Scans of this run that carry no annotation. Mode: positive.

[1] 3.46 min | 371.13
107.0856/340;
119.0860/338;
157.1016/348;
159.0806/419;
163.0759/400;
173.0967/454;
175.0758/482;
187.0759/410;
189.0912/413;
199.1119/368;
201.0911/676;
203.1065/453;
215.1068/519;
217.1221/437;
219.1019/508;
229.0872/377;
243.1019/666;
245.1175/424;
247.0962/564;
261.1127/841;
271.0956/485;
289.1073/999;
307.0812/396;
307.1175/835;
317.1027/572;
325.1310/360;
335.1133/936;
353.1235/706

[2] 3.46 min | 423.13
159.0812/156;
201.0923/150;
211.1119/160;
225.1283/146;
227.1076/167;
239.1060/207;
241.1228/199;
243.1028/158;
253.1233/162;
255.1030/140;
269.1172/190;
271.0978/171;
285.1139/194;
295.0961/140;
295.1316/158;
299.1282/191;
313.1086/219;
331.1188/285;
341.1021/260;
341.1409/267;
359.1129/462;
359.1521/220;
377.1222/274;
387.1028/295;
387.1511/300;
405.1149/585;
405.1729/386;
423.1310/999

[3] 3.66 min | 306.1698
96.0809/88;
119.0856/20;
143.0855/14;
191.0708/8;
205.0869/28;
210.1284/13;
214.0873/22;
214.1241/14;
228.1385/52;
244.1337/7;
246.1104/10;
246.1503/12;
256.1331/75;
260.0937/15;
260.1304/19;
260.1648/41;
260.2010/7;
261.1245/8;
270.1484/7;
271.1171/15;
273.1354/8;
274.1443/148;
288.0544/7;
288.0895/22;
288.1253/39;
288.1597/143;
288.1961/23;
306.1700/999

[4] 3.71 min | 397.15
173.0969/366;
201.0912/397;
203.1069/382;
213.0915/368;
215.1072/364;
217.0867/396;
227.1075/598;
231.1016/430;
241.1229/443;
245.1169/386;
255.1010/387;
259.0966/426;
269.1176/595;
271.1328/421;
273.1126/432;
287.1281/714;
305.1035/389;
315.0866/377;
315.1230/885;
319.1156/376;
333.0971/476;
333.1346/999;
343.1183/500;
351.1074/385;
361.1304/939;
379.1036/437;
379.1432/913;
397.1513/814

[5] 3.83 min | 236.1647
81.0701/8;
93.0701/7;
95.0856/11;
96.0808/15;
105.0701/23;
107.0857/8;
109.0648/7;
114.0915/42;
119.0858/20;
133.1011/7;
150.0913/12;
152.1071/16;
162.0916/6;
164.1068/12;
176.0706/8;
176.1070/11;
190.0868/10;
190.1222/23;
190.1592/10;
194.1550/12;
200.1436/6;
204.0654/10;
204.1027/7;
208.1692/12;
218.0830/16;
218.1219/22;
218.1543/250;
236.1649/999

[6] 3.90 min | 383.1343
185.0963/317;
187.1118/368;
189.0909/322;
201.0911/319;
203.1068/319;
213.0917/360;
215.1071/341;
217.1227/335;
227.1074/464;
229.1229/387;
231.1015/485;
245.1172/411;
255.1019/345;
257.1173/323;
259.0957/338;
273.1121/599;
291.1228/435;
301.1072/755;
301.1428/497;
319.1185/999;
319.1554/331;
329.1020/317;
329.1393/402;
337.1302/434;
347.1138/719;
347.1512/436;
365.1219/702;
383.1323/641

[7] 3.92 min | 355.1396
109.0649/320;
145.1010/330;
157.1017/355;
161.0964/335;
173.0966/476;
175.0756/345;
177.0913/337;
185.0967/339;
187.1118/395;
189.0910/400;
199.1118/322;
203.1069/473;
217.1220/380;
227.1073/517;
231.1022/545;
245.1178/729;
249.1122/368;
255.1020/344;
259.0967/337;
273.1124/895;
277.1076/324;
291.0868/370;
291.1231/919;
301.1072/429;
309.1345/444;
319.1183/916;
337.1303/999;
355.1379/393

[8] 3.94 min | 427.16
109.0648/425;
173.0960/495;
199.1118/381;
213.0914/357;
215.1079/470;
229.0865/341;
229.1230/504;
239.1082/378;
255.1375/345;
257.1179/348;
271.0982/378;
271.1319/479;
281.1176/379;
285.1121/453;
289.1078/388;
299.1274/563;
303.1228/455;
317.1023/422;
317.1386/628;
327.1228/688;
345.0964/357;
345.1345/999;
349.1315/431;
363.1012/503;
363.1473/796;
373.1292/553;
391.1419/834;
409.1555/845

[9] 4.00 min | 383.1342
157.1015/410;
161.0965/361;
173.0967/378;
187.1118/413;
189.0914/370;
203.1068/439;
215.1071/462;
217.0867/355;
227.1067/522;
229.1227/546;
231.1026/454;
245.1171/432;
255.1026/523;
257.1170/395;
259.0960/424;
273.1122/786;
291.1227/578;
301.1068/860;
301.1432/584;
305.1020/361;
319.1183/999;
319.1544/467;
329.1389/416;
337.1299/542;
347.1137/768;
347.1509/446;
365.1199/847;
365.1679/416

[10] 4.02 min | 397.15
173.0964/385;
185.0960/316;
189.0909/337;
203.1071/309;
213.0913/434;
215.1075/383;
227.1072/486;
229.1221/318;
231.1014/320;
241.1230/515;
243.1028/319;
245.1169/404;
255.1024/388;
259.0965/417;
259.1324/360;
269.1174/571;
271.1331/363;
273.1125/469;
287.1280/811;
297.1122/393;
315.1230/999;
333.0971/366;
333.1343/948;
343.1183/438;
351.1463/439;
361.1298/868;
379.1418/951;
397.1487/740

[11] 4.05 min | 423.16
109.0648/365;
197.0966/306;
211.1123/315;
213.0915/355;
227.1071/335;
239.1060/370;
241.1223/395;
253.1221/458;
267.1010/305;
269.1175/313;
271.0987/326;
281.1170/345;
285.1125/457;
295.1334/456;
299.1277/380;
313.1074/363;
313.1436/454;
323.1287/348;
331.1188/392;
341.1395/655;
359.1121/541;
359.1510/744;
377.1198/417;
377.1660/341;
387.1074/312;
387.1463/688;
405.1198/620;
405.1659/999

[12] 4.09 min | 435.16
95.0857/343;
105.0700/297;
109.0649/332;
157.1014/328;
159.0807/313;
175.0759/312;
197.0970/297;
211.1121/298;
227.1080/312;
239.1074/379;
265.1225/369;
281.1175/345;
283.1329/393;
307.1317/386;
311.1273/350;
325.1066/423;
325.1445/505;
343.1185/316;
343.1555/396;
353.1386/618;
371.1069/545;
371.1539/609;
381.1350/380;
389.1240/359;
389.1664/556;
399.1451/765;
417.1176/651;
417.1636/999

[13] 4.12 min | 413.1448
125.0602/370;
173.0966/407;
189.0914/435;
201.0901/358;
215.1067/565;
217.0869/360;
231.1020/410;
243.1016/563;
245.1165/426;
257.1178/496;
271.0988/366;
271.1304/361;
285.1122/690;
287.1278/384;
289.1071/477;
303.1223/846;
313.1072/490;
313.1434/441;
331.1176/999;
331.1544/616;
335.1129/357;
349.1294/889;
359.1115/544;
359.1463/418;
367.1410/380;
377.1185/759;
377.1612/445;
395.1313/603

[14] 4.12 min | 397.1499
159.0810/363;
173.0968/354;
199.1120/425;
217.1227/361;
227.1069/520;
229.1225/362;
231.1016/421;
241.1226/456;
243.1384/356;
245.1173/371;
255.1022/364;
259.0965/352;
259.1334/359;
269.1177/615;
271.1331/347;
273.1123/428;
287.1279/900;
297.1119/393;
305.1391/374;
315.1227/944;
315.1593/369;
319.1190/384;
333.1342/999;
343.1187/512;
351.1459/492;
361.1296/911;
379.1395/918;
397.1499/728

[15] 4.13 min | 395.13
157.1014/254;
199.1124/216;
215.1073/278;
227.1074/236;
229.0869/217;
229.1224/255;
239.1079/212;
241.1230/322;
243.1014/295;
257.1171/293;
267.1021/206;
269.1175/215;
271.0969/250;
271.1314/228;
285.1127/361;
285.1491/235;
303.1233/335;
313.1067/427;
313.1434/436;
331.1181/622;
331.1550/380;
341.1396/244;
349.1298/445;
359.1139/427;
359.1510/338;
377.1248/591;
377.1642/457;
395.1342/999

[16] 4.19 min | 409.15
109.0650/194;
171.1166/175;
211.1124/209;
215.1076/245;
225.1282/207;
227.1065/187;
229.1225/260;
231.1018/178;
239.1076/238;
241.1228/218;
253.1228/252;
255.1382/221;
257.1176/276;
271.1308/222;
281.1170/300;
283.1331/277;
285.1124/262;
299.1284/442;
301.1438/204;
317.1390/244;
327.1232/534;
327.1599/254;
345.1348/675;
355.1184/202;
363.1460/365;
373.1264/456;
391.1405/844;
409.1512/999

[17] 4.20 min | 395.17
171.1168/355;
199.1120/344;
215.1073/435;
227.1075/385;
229.1223/341;
239.1072/380;
241.1227/485;
243.1020/424;
243.1373/339;
257.1172/475;
267.1378/331;
271.0986/384;
271.1287/345;
285.1122/658;
285.1484/526;
287.1281/388;
289.1079/351;
303.1234/569;
313.1068/677;
313.1435/677;
331.1180/999;
331.1552/607;
349.1302/700;
359.1139/653;
359.1515/624;
377.1255/993;
377.1643/825;
395.1754/794

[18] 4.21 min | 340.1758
88.0395/146;
94.0653/169;
95.0857/83;
119.0856/32;
126.0552/36;
154.0866/101;
162.0907/37;
166.1230/50;
173.0962/35;
180.1020/57;
187.1120/32;
200.0913/37;
206.0812/43;
208.1193/64;
216.1385/44;
220.1337/32;
226.1071/32;
234.1487/60;
248.0919/111;
250.1284/35;
266.1022/131;
276.1254/58;
294.1697/999;
304.1201/46;
322.1291/131;
322.1661/43;
323.1131/30;
340.1752/645

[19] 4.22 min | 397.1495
157.1020/349;
189.0920/306;
199.1124/395;
201.0916/314;
215.1075/342;
227.1073/496;
229.1216/301;
231.1015/335;
241.1227/421;
243.1387/320;
245.1173/376;
259.0967/318;
259.1325/305;
269.1174/525;
271.1330/340;
273.1122/498;
287.1280/701;
291.1227/345;
297.1120/413;
305.1385/378;
315.1227/861;
319.1184/307;
333.1342/999;
343.1182/461;
351.1454/446;
361.1295/866;
379.1395/788;
397.1480/663

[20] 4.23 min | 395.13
157.1014/270;
173.0960/300;
201.0911/262;
211.1119/290;
215.1072/322;
229.1226/299;
239.1084/269;
241.1227/303;
243.1016/302;
257.1180/346;
267.1358/261;
269.1173/256;
271.0969/318;
271.1314/266;
285.1122/426;
285.1484/328;
287.1283/252;
303.1229/386;
313.1071/396;
313.1435/572;
331.1186/737;
331.1548/491;
349.1297/480;
359.1132/444;
359.1514/501;
377.1254/654;
377.1644/432;
395.1294/999

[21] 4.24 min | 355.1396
109.0650/313;
159.1173/330;
161.0967/362;
163.0753/309;
173.0962/341;
175.1119/360;
187.1120/312;
189.0912/437;
199.1122/318;
201.1279/308;
203.1069/497;
217.0870/320;
217.1221/404;
227.1074/375;
229.1232/382;
231.1016/565;
245.1177/638;
249.1114/306;
255.1019/331;
263.1262/376;
273.1120/853;
273.1484/347;
291.1232/999;
309.1335/442;
319.1180/943;
319.1548/347;
337.1298/969;
355.1381/405

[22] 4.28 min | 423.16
159.0807/385;
173.0971/399;
185.0964/384;
199.1121/420;
201.0916/381;
227.1068/466;
239.1080/429;
241.1227/391;
253.1217/529;
267.1385/423;
269.1179/391;
271.1336/401;
281.1176/408;
285.1127/470;
295.1330/641;
299.1281/577;
313.1073/544;
313.1445/713;
323.1282/667;
331.1176/398;
341.1396/999;
359.1134/692;
359.1504/924;
369.1339/608;
377.1645/617;
387.1457/830;
405.1184/766;
405.1620/943

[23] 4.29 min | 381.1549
171.1173/320;
173.0962/347;
201.0910/329;
211.1125/381;
215.1068/388;
227.1078/319;
229.1227/407;
243.1017/416;
243.1388/338;
255.1381/348;
257.1175/489;
271.0973/344;
271.1333/535;
275.1280/358;
281.1172/311;
289.1104/349;
289.1386/332;
299.1278/759;
303.1241/313;
317.1032/337;
317.1393/999;
327.1234/347;
335.1132/397;
335.1505/463;
345.1351/802;
363.1078/367;
363.1469/868;
381.1579/977

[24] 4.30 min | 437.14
157.1015/155;
161.0965/163;
173.0966/176;
197.0967/158;
223.1125/164;
241.1229/186;
253.1228/180;
281.1179/177;
299.1281/236;
309.1120/213;
309.1482/171;
311.1268/177;
313.1076/157;
327.1245/246;
327.1577/194;
345.1339/222;
355.1170/257;
355.1557/264;
359.1131/167;
373.1244/334;
373.1716/267;
383.1523/196;
391.1369/229;
401.1157/286;
401.1716/218;
419.1275/400;
419.1790/243;
437.1365/999

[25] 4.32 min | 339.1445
145.1015/356;
157.1017/430;
159.0805/394;
159.1172/388;
161.0964/411;
173.0965/491;
187.1119/487;
189.0910/323;
201.0915/476;
201.1273/321;
203.1067/323;
211.1120/340;
215.1070/594;
219.1019/317;
229.0867/320;
229.1223/790;
231.1379/327;
233.1167/395;
247.1327/480;
257.1174/576;
275.0919/396;
275.1283/999;
293.1013/357;
293.1397/476;
303.1233/685;
321.0970/374;
321.1361/829;
339.1466/900

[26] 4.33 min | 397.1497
173.0962/347;
185.0965/313;
199.1124/323;
201.0910/300;
213.0909/320;
215.1069/393;
217.0869/307;
227.1077/489;
229.1225/343;
231.1019/346;
241.1235/356;
243.1374/364;
245.1178/365;
259.1333/351;
269.1172/490;
271.1330/321;
273.1126/478;
287.1278/744;
297.1124/355;
315.1227/860;
319.1184/304;
333.1335/999;
343.1180/505;
343.1550/303;
351.1456/449;
361.1291/826;
379.1386/696;
397.1466/679

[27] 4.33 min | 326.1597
80.0498/90;
88.0395/99;
95.0856/416;
119.0857/121;
126.0552/77;
133.1014/114;
147.0806/67;
147.1171/72;
152.0709/90;
155.1068/77;
157.1015/76;
161.0963/209;
165.0912/85;
175.1120/324;
191.1066/90;
193.1225/194;
202.1228/200;
203.1068/304;
220.1331/113;
230.1179/142;
234.1488/74;
248.1285/259;
266.1394/149;
280.1541/530;
294.1334/116;
308.1136/92;
308.1494/145;
326.1600/999

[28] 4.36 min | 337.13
109.0650/216;
157.1015/313;
159.1173/249;
171.1170/274;
173.0963/218;
175.1120/228;
185.0964/259;
189.0915/262;
199.1120/280;
203.1062/278;
213.0917/214;
215.1076/218;
217.1221/253;
227.1071/300;
229.1225/266;
231.1013/284;
231.1381/220;
245.1168/418;
255.1006/282;
255.1378/341;
273.1127/544;
273.1488/408;
291.1240/497;
301.1078/347;
301.1436/354;
319.1194/568;
319.1574/527;
337.1300/999

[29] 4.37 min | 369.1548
157.1014/368;
159.0808/361;
159.1170/375;
161.0968/354;
173.0965/405;
187.1123/450;
189.0911/462;
199.1122/436;
203.1069/451;
215.1075/405;
217.0871/392;
217.1229/476;
231.1016/510;
241.1224/545;
245.1178/586;
259.0971/428;
259.1330/728;
269.1169/408;
277.1436/393;
287.1277/971;
291.1235/441;
305.1020/550;
305.1381/999;
315.1226/516;
323.1469/368;
333.1341/933;
351.1456/945;
369.1557/500

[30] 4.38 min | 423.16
157.1013/301;
199.1113/335;
211.1128/326;
213.0930/332;
215.1072/342;
239.1081/337;
241.1225/342;
253.1232/355;
257.1183/316;
267.1386/382;
285.1123/424;
285.1482/329;
295.1325/442;
297.1487/394;
299.1279/433;
313.1436/618;
323.1286/436;
331.1234/344;
331.1503/392;
341.1395/705;
359.1121/432;
359.1520/999;
369.1333/329;
377.1172/314;
377.1649/353;
387.1454/740;
405.1174/390;
405.1604/832

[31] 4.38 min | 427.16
109.0651/354;
123.0805/326;
159.0808/305;
173.0964/350;
177.0910/373;
189.0915/365;
201.0915/300;
215.1071/307;
229.1231/370;
253.1239/307;
257.1184/326;
271.1330/359;
275.1285/360;
281.1165/299;
285.1120/334;
299.1278/412;
301.1431/347;
303.1211/402;
317.1385/587;
327.1226/530;
331.1187/321;
335.1497/293;
345.1343/999;
363.1017/320;
363.1452/813;
373.1283/538;
391.1392/702;
409.1527/526

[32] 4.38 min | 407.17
185.0966/238;
199.1120/234;
209.1325/248;
211.1123/246;
223.1137/236;
227.1085/257;
241.1223/307;
253.1235/250;
255.1014/236;
269.1172/306;
283.1323/275;
287.1280/265;
297.1115/344;
297.1482/332;
299.1276/289;
315.1227/357;
315.1599/246;
325.1069/269;
325.1442/464;
343.1183/495;
343.1554/544;
361.1252/340;
361.1714/294;
371.1085/306;
371.1513/457;
389.1168/486;
389.1678/697;
407.1755/999

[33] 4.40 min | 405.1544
105.0702/96;
109.0650/87;
173.0966/106;
195.1170/87;
207.1169/84;
209.1327/87;
211.1123/98;
213.0912/102;
223.1122/112;
225.1285/102;
239.1071/94;
253.1230/131;
267.1380/137;
271.1334/91;
281.1173/92;
285.1123/97;
295.1335/148;
299.1284/123;
313.1432/144;
323.1279/105;
341.1389/283;
341.1774/94;
359.1517/234;
369.1324/163;
369.1729/91;
387.1443/299;
387.1858/132;
405.1573/999

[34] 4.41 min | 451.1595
109.0650/121;
147.0807/121;
211.1130/121;
215.1071/131;
227.1074/139;
239.1073/126;
241.1227/121;
253.1228/175;
257.1172/123;
267.1378/130;
271.1335/140;
281.1178/172;
283.1326/148;
295.1327/147;
299.1294/165;
323.1287/182;
327.1231/162;
341.1395/300;
351.1234/124;
359.1514/202;
369.1340/264;
387.1434/361;
397.1671/121;
405.1577/127;
415.1347/334;
433.1494/400;
447.3487/220;
451.1599/999

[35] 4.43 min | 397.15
173.0963/314;
199.1119/342;
201.0914/282;
215.1073/319;
227.1074/399;
229.1226/299;
231.1011/297;
241.1229/391;
243.1384/346;
245.1173/346;
259.1328/380;
269.1172/476;
271.1332/376;
273.1123/468;
287.1278/703;
297.1123/320;
305.1388/326;
315.1225/837;
315.1587/330;
319.1183/423;
333.1330/999;
343.1169/436;
343.1507/307;
351.1451/436;
361.1288/796;
361.1661/355;
379.1389/828;
397.1488/620

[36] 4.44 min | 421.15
109.0647/129;
157.1015/113;
159.0805/118;
211.1125/136;
215.1077/111;
225.1289/143;
237.1284/115;
241.1234/138;
253.1220/108;
269.1180/142;
283.1326/173;
297.1125/139;
297.1484/142;
301.1437/120;
311.1274/184;
313.1426/108;
329.1392/164;
339.1250/164;
339.1558/154;
343.1187/121;
357.1346/298;
357.1758/136;
375.1429/218;
385.1219/201;
385.1738/174;
403.1349/318;
403.1824/188;
421.1498/999

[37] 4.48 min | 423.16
109.0647/328;
173.0958/322;
211.1120/418;
215.1063/359;
227.1069/363;
241.1228/342;
253.1224/420;
257.1173/342;
269.1178/342;
271.1331/386;
285.1169/375;
285.1486/354;
287.1253/317;
295.1328/381;
299.1278/522;
313.1070/315;
313.1432/695;
323.1288/388;
331.1178/313;
331.1549/375;
341.1395/695;
359.1117/338;
359.1502/852;
369.1323/354;
377.1648/490;
387.1452/708;
405.1158/345;
405.1593/999

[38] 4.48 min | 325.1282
133.1016/310;
145.1017/349;
159.0808/304;
159.1171/375;
171.1171/311;
173.0966/559;
175.1117/333;
177.0908/313;
187.1121/447;
191.1069/411;
199.1117/297;
201.0916/455;
203.1072/294;
205.1234/328;
215.1069/693;
217.1229/403;
219.1021/519;
233.1172/686;
243.1016/577;
247.0952/316;
261.1123/999;
261.1469/334;
279.1225/631;
289.1072/527;
289.1433/390;
307.1174/919;
307.1550/532;
325.1292/831

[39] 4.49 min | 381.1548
157.1014/353;
171.1168/329;
173.0962/364;
187.1120/336;
189.0909/317;
199.1120/330;
211.1128/313;
215.1074/462;
227.1072/303;
229.1226/510;
243.1012/380;
243.1383/350;
253.1231/388;
257.1172/495;
271.1327/617;
275.1283/340;
285.1124/313;
289.1437/426;
299.1277/806;
303.1238/328;
317.1029/438;
317.1391/839;
327.1234/370;
335.1125/358;
335.1508/502;
345.1352/747;
363.1440/873;
381.1564/999

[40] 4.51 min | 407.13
157.1016/135;
173.0966/145;
183.1171/139;
185.0963/126;
209.1329/146;
211.1127/135;
225.1286/130;
227.1068/180;
241.1223/179;
255.1011/135;
255.1373/170;
269.1173/149;
271.1339/130;
283.1336/146;
297.1125/142;
297.1489/229;
315.1288/162;
315.1594/159;
325.1434/220;
343.1205/238;
343.1559/305;
361.1263/199;
361.1687/189;
371.1107/137;
371.1510/262;
389.1239/284;
389.1672/358;
407.1326/999

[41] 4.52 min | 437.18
173.0969/395;
211.1111/440;
227.1062/409;
239.1072/397;
241.1236/418;
267.1040/411;
267.1364/398;
283.1327/485;
285.1119/491;
299.1273/548;
309.1123/492;
309.1486/457;
313.1069/423;
313.1437/403;
327.1240/568;
327.1574/446;
337.1443/400;
345.1341/510;
355.1237/545;
355.1541/714;
373.1257/848;
373.1679/753;
383.1494/519;
391.1359/482;
401.1222/508;
401.1676/867;
419.1340/999;
419.1848/876

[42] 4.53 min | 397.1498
145.1012/339;
173.0963/364;
199.1117/355;
227.1076/445;
229.1219/461;
231.1017/345;
241.1231/362;
243.1379/346;
245.1169/382;
255.1027/360;
259.1334/406;
269.1174/489;
271.1329/339;
273.1122/529;
287.1278/830;
297.1119/372;
305.1382/352;
315.1225/873;
315.1589/369;
319.1183/372;
333.1338/943;
343.1207/405;
343.1519/403;
351.1451/637;
361.1285/878;
361.1664/354;
379.1379/999;
397.1439/650

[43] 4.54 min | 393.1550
183.1171/190;
199.1120/210;
211.1121/177;
213.0919/159;
223.1125/165;
225.1272/159;
227.1076/201;
241.1227/284;
255.1387/231;
259.1329/154;
269.1175/259;
273.1124/169;
283.1327/303;
285.1488/180;
287.1283/186;
301.1073/155;
301.1432/278;
311.1276/366;
315.1230/205;
329.1389/537;
333.1349/165;
347.1137/157;
347.1510/371;
357.1346/381;
357.1724/155;
375.0985/180;
375.1448/677;
393.1558/999

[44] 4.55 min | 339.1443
145.1014/349;
157.1015/368;
159.1172/446;
161.0967/342;
171.1169/318;
173.0962/334;
175.1120/333;
187.1120/560;
189.0912/326;
201.0914/332;
201.1279/354;
203.1071/366;
205.1224/351;
213.1275/300;
215.1074/538;
219.1014/345;
229.1223/764;
231.1378/339;
233.1173/347;
247.1330/499;
257.1177/671;
261.1124/396;
275.1281/999;
293.1394/544;
303.1226/758;
303.1586/319;
321.1345/945;
339.1453/784

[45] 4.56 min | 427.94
109.0648/30;
171.1173/27;
177.0914/27;
231.1018/32;
241.1229/40;
264.8683/999;
269.1173/27;
273.1118/32;
283.1331/37;
287.1273/41;
301.1065/32;
301.1431/38;
319.1179/32;
319.1531/29;
329.1019/27;
329.1385/74;
347.1125/55;
347.1504/82;
351.1443/28;
357.1335/39;
365.1235/31;
365.1623/59;
375.1467/100;
392.1413/28;
393.1163/43;
393.1569/104;
411.1710/61;
427.9348/28

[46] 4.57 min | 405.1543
107.0858/87;
109.0649/83;
157.1013/97;
163.0755/80;
175.0759/80;
209.1328/81;
211.1120/95;
215.1071/88;
225.1280/92;
227.1070/90;
239.1074/109;
253.1233/125;
267.1383/117;
281.1171/124;
281.1530/87;
295.1325/121;
297.1489/89;
299.1277/146;
313.1442/160;
323.1270/132;
341.1396/248;
341.1762/114;
343.1554/88;
359.1506/216;
369.1321/174;
387.1450/348;
387.1856/125;
405.1564/999

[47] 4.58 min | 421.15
119.0856/128;
173.0968/133;
197.0962/118;
225.1276/116;
227.1067/118;
237.1294/140;
241.1233/134;
253.1236/155;
269.1181/147;
283.1328/140;
297.1122/129;
297.1482/152;
311.1276/212;
313.1438/130;
315.1230/118;
329.1388/181;
339.1230/186;
339.1600/127;
343.1176/120;
357.1342/274;
357.1718/179;
367.1566/127;
375.1417/243;
385.1235/222;
385.1712/166;
403.1355/364;
403.1898/208;
421.1488/999

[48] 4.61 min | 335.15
143.0856/193;
157.1016/239;
159.1169/198;
169.1012/179;
171.1169/253;
173.0965/239;
183.1171/204;
187.1119/215;
189.0908/180;
197.1327/182;
199.1125/201;
201.0909/185;
201.1272/216;
215.1069/242;
225.1278/264;
229.1223/347;
243.1011/191;
243.1374/354;
253.1219/239;
257.1181/203;
271.1334/483;
275.1295/191;
289.1076/282;
289.1450/470;
299.1278/268;
317.1033/245;
317.1414/556;
335.1523/999

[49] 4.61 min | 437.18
109.0648/444;
173.0970/404;
189.0909/402;
213.1276/429;
239.1434/408;
241.1224/419;
253.1228/440;
267.1375/469;
281.1169/435;
285.1125/476;
295.1323/449;
299.1281/493;
309.1488/460;
313.1434/435;
327.1230/589;
327.1592/428;
337.1435/403;
345.1350/518;
355.1179/546;
355.1566/789;
373.1246/794;
373.1693/856;
383.1511/442;
391.1362/461;
401.1227/512;
401.1666/999;
419.1334/922;
419.1831/978

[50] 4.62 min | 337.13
145.1015/283;
157.1017/344;
159.1173/313;
171.1172/364;
173.0963/298;
185.0963/303;
185.1328/316;
187.1119/326;
199.1122/329;
203.1071/384;
217.1226/348;
227.1071/437;
229.1217/311;
231.1018/369;
231.1376/325;
245.1173/468;
255.1024/294;
255.1379/393;
273.1125/739;
273.1488/531;
277.1442/277;
291.1233/589;
291.1593/303;
301.1072/364;
301.1434/472;
319.1192/630;
319.1566/671;
337.1293/999

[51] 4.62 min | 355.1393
157.1016/308;
159.1171/327;
171.1170/329;
173.0961/366;
185.0963/298;
187.1116/338;
189.0915/329;
201.1274/405;
203.1067/509;
217.1224/496;
227.1077/351;
229.1228/357;
231.1015/511;
245.1170/750;
249.1111/300;
263.1278/574;
273.1121/694;
273.1479/363;
277.1070/328;
291.1227/999;
291.1587/290;
301.1064/332;
301.1427/287;
309.1318/536;
319.1180/742;
319.1538/416;
337.1288/739;
355.1357/443

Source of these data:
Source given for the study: environmental samples
Instrument: Q Exactive
Preparation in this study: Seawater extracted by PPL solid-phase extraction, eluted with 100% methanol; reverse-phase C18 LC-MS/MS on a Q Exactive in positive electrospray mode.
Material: seawater dissolved organic matter
Extract: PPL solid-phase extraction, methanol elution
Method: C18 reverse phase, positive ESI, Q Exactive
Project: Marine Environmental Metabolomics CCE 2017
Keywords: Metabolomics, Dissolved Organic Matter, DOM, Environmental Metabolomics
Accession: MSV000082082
